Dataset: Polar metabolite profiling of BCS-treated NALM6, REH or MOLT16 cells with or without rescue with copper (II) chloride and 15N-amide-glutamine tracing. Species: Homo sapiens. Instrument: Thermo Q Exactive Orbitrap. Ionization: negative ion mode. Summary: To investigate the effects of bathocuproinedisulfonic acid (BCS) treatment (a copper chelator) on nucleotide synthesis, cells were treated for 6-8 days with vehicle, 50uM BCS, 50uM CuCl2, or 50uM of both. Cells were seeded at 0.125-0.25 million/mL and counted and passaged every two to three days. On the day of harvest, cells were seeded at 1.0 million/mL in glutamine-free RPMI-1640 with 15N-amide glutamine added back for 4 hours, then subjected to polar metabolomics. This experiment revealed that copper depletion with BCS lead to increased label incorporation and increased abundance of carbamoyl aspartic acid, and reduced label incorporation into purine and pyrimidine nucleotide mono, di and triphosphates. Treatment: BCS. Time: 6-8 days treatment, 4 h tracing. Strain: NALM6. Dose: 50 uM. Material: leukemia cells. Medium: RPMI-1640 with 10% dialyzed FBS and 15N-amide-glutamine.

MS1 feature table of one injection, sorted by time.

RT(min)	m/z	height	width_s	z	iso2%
2.40	132.058	7.0e5	6	-	-
2.40	121.054	3.6e5	6	-	-
2.40	118.043	2.9e5	7	-	-
2.40	503.983	2.9e5	7	1	-
2.40	147.069	2.6e5	4	-	-
2.40	136.053	2.6e5	6	-	-
2.40	277.029	2.4e5	9	1	-
2.40	107.038	2.4e5	4	-	-
2.40	150.069	1.9e5	7	-	-
2.40	623.981	1.7e5	9	-	-
2.40	189.079	1.7e5	4	-	-
2.40	163.078	1.5e5	72	-	-
2.43	199.977	2.7e6	9	1	29
2.43	115.078	2.4e6	7	-	-
2.43	161.037	2.3e6	9	1	-
2.43	125.989	1.2e6	9	-	-
2.43	141.984	1.1e6	9	-	-
2.43	126.997	9.7e5	10	-	-
2.43	236.003	4.7e5	7	1	-
2.43	197.014	4.3e5	9	-	-
2.43	143.981	3.9e5	9	-	-
2.43	127.987	3.7e5	10	-	-
2.43	128.994	3.2e5	10	-	-
2.43	157.088	3.0e5	18	-	-
2.43	276.012	2.5e5	7	-	-
2.43	192.014	2.5e5	10	-	-
2.43	185.998	1.9e5	7	-	-
2.43	214.146	1.8e5	7	-	-
2.43	279.993	1.7e5	6	-	-
2.43	199.010	1.5e5	7	-	-
2.45	237.053	1.9e6	4	1	-
2.45	165.068	1.7e6	7	1	-
2.45	121.042	1.7e6	10	-	-
2.45	461.042	8.8e5	5	1	-
2.45	149.037	8.5e5	9	-	-
2.45	661.057	6.8e5	5	1	15
2.45	129.057	6.6e5	13	-	-
2.45	133.042	2.8e5	18	-	-
2.45	173.120	2.3e5	12	-	-
2.45	475.112	1.9e5	4	-	-
2.45	526.167	1.9e5	4	1	-
2.45	107.063	1.8e5	6	-	-
2.45	179.001	1.7e5	30	-	-
2.45	137.942	1.6e5	98	-	-
2.48	649.987	1.6e5	19	1	-
2.55	171.069	4.1e5	6	-	-
2.55	130.043	3.7e5	7	-	-
2.55	175.064	2.1e5	13	-	-
2.55	146.074	2.0e5	4	-	-
2.55	144.058	1.9e5	6	-	-
2.55	381.982	1.8e5	16	1	8
2.55	178.985	1.5e5	10	-	-
2.65	106.042	1.4e6	28	-	-
2.65	134.038	2.6e5	53	-	-
2.65	192.068	2.3e5	21	-	-
2.65	178.985	2.2e5	13	-	-
2.67	128.010	2.2e5	16	-	-
2.70	101.061	2.6e5	39	-	-
2.70	137.037	1.7e5	68	-	-
2.70	149.995	1.6e5	6	-	-
2.72	126.013	6.9e5	16	-	-
2.72	261.938	6.7e5	16	-	-
2.72	107.038	4.8e5	9	-	-
2.72	145.054	4.7e5	22	-	-
2.72	133.054	2.7e5	22	-	-
2.72	159.069	2.6e5	27	-	-
2.72	136.053	2.5e5	52	-	-
2.72	122.038	2.1e5	33	-	-
2.72	150.069	2.1e5	54	-	-
2.72	189.079	1.9e5	19	-	-
2.72	173.084	1.8e5	10	-	-
2.72	179.993	1.8e5	68	-	-
2.72	146.074	1.7e5	9	-	-
2.72	200.095	1.6e5	6	-	-
2.75	260.029	3.0e5	33	-	-
2.75	162.069	2.0e5	22	-	-
2.77	76.970	4.0e5	122	-	-
2.77	143.073	1.7e5	45	-	-
2.79	448.966	5.2e5	49	1	-
2.80	179.001	2.2e5	45	-	-
2.80	178.985	1.9e5	7	-	-
2.82	257.982	2.0e5	12	-	-
2.85	259.533	1.2e6	30	2	-
2.85	157.053	2.8e5	22	-	-
2.85	178.986	2.0e5	15	-	-
2.87	190.056	2.0e5	21	-	-
2.90	147.022	1.5e6	70	-	-
2.90	161.991	1.1e6	87	1	-
2.90	163.064	3.5e5	28	-	-
2.90	179.002	2.3e5	39	-	-
2.90	144.032	1.5e5	43	-	-
2.92	100.041	1.6e5	34	-	-
2.95	179.990	1.6e5	62	-	-
2.97	339.030	4.7e5	20	1	8
3.00	121.031	1.6e6	24	1	-
3.00	407.002	4.0e5	25	1	-
3.00	533.993	3.1e5	13	1	-
3.00	353.050	2.7e5	15	-	-
3.00	519.070	2.6e5	31	-	-
3.00	96.978	2.0e5	90	-	-
3.02	136.996	8.3e5	64	-	-
3.02	366.971	4.9e5	17	-	-
3.02	199.984	4.3e5	25	-	-
3.05	166.986	1.6e5	71	-	-
3.07	397.948	3.5e5	24	-	-
3.07	178.987	2.0e5	6	-	-
3.07	105.047	1.6e5	52	-	-
3.10	172.959	1.8e5	56	-	-
3.12	447.975	1.3e6	49	-	-
3.12	183.068	1.8e5	18	-	-
3.15	202.037	2.5e5	18	-	-
3.15	149.995	1.6e5	12	-	-
3.20	178.985	2.2e5	27	-	-
3.24	80.965	1.1e6	38	-	-
3.27	86.025	2.2e5	203	-	-
3.32	319.970	1.4e6	24	1	8
3.32	89.025	8.5e5	25	-	-
3.32	117.021	7.4e5	25	-	-
3.32	135.032	7.1e5	18	-	-
3.32	161.011	5.3e5	18	-	-
3.32	186.006	2.1e5	18	-	-
3.37	170.011	1.2e6	19	-	-
3.37	71.014	2.1e5	21	-	-
3.39	167.995	9.7e5	18	-	-
3.39	195.005	4.0e5	58	-	-
3.39	290.980	3.1e5	28	1	-
3.39	171.989	2.2e5	71	-	-
3.39	153.989	2.0e5	6	-	-
3.42	381.971	2.8e6	7	1	6
3.42	150.003	2.7e6	86	1	-
3.42	396.999	1.7e6	7	1	-
3.42	122.009	1.1e6	84	-	-
3.42	552.937	7.9e5	4	1	19
3.42	220.020	7.9e5	6	-	-
3.42	378.990	3.6e5	22	1	-
3.42	322.981	3.1e5	4	-	-
3.42	152.984	2.8e5	6	-	-
3.42	426.890	2.5e5	7	-	-
3.42	340.963	2.0e5	4	-	-
3.42	184.980	1.8e5	13	-	-
3.42	154.016	1.8e5	30	-	-
3.42	404.930	1.7e5	20	-	-
3.42	152.996	1.6e5	6	-	-
3.42	482.256	1.5e5	4	-	-
3.44	584.909	1.6e5	9	-	-
3.44	427.178	2.5e5	12	-	-
3.44	179.002	2.4e5	6	-	-
3.44	154.995	2.0e5	9	-	-
3.44	887.857	1.9e5	7	-	-
3.44	169.009	1.7e5	7	-	-
3.47	398.979	5.5e5	7	-	-
3.47	145.016	2.2e5	30	-	-
3.47	172.955	1.9e5	9	-	-
3.47	149.995	1.9e5	10	-	-
3.47	186.966	1.8e5	9	-	-
3.47	187.949	1.7e5	7	-	-
3.47	127.969	1.6e5	7	-	-
3.49	274.985	1.2e6	29	-	-
3.49	886.856	5.0e5	15	-	-
3.49	426.977	3.5e5	20	-	-
3.49	413.962	2.4e5	11	-	-
3.49	108.996	2.3e5	9	-	-
3.49	184.895	2.0e5	7	-	-
3.49	260.003	1.7e5	7	-	-
3.49	83.992	1.7e5	10	-	-
3.51	152.984	3.4e5	10	-	-
3.51	150.987	3.2e5	35	-	-
3.51	122.996	2.7e5	12	-	-
3.51	414.955	1.5e5	19	-	-
3.54	490.882	2.4e6	3	-	-
3.54	180.989	2.1e6	83	-	-
3.54	152.973	2.1e6	44	-	-
3.54	122.038	2.0e6	6	-	-
3.54	259.031	1.9e6	3	2	-
3.54	147.022	1.8e6	18	-	-
3.54	120.058	1.7e6	6	-	-
3.54	212.966	1.6e6	28	-	-
3.54	209.004	1.6e6	6	-	-
3.54	121.042	1.5e6	6	-	-
3.54	412.958	1.2e6	23	-	-
3.54	199.977	1.2e6	6	-	-
3.54	82.041	1.2e6	6	-	-
3.54	124.053	1.1e6	6	-	-
3.54	454.969	1.1e6	3	-	-
3.54	83.025	1.0e6	10	-	-
3.54	91.030	9.8e5	6	-	-
3.54	364.986	9.8e5	3	-	-
3.54	237.053	8.3e5	5	-	-
3.54	166.056	8.0e5	22	-	-
3.54	81.046	7.8e5	115	-	-
3.54	274.003	7.1e5	3	-	-
3.54	486.942	7.0e5	3	-	-
3.54	260.923	6.8e5	18	-	-
3.54	213.079	6.7e5	6	-	-
3.54	95.025	6.3e5	4	-	-
3.54	92.026	5.9e5	6	-	-
3.54	168.968	5.7e5	41	-	-
3.54	448.920	5.7e5	18	1	-
3.54	382.984	5.3e5	18	1	-
3.54	141.022	5.3e5	6	-	-
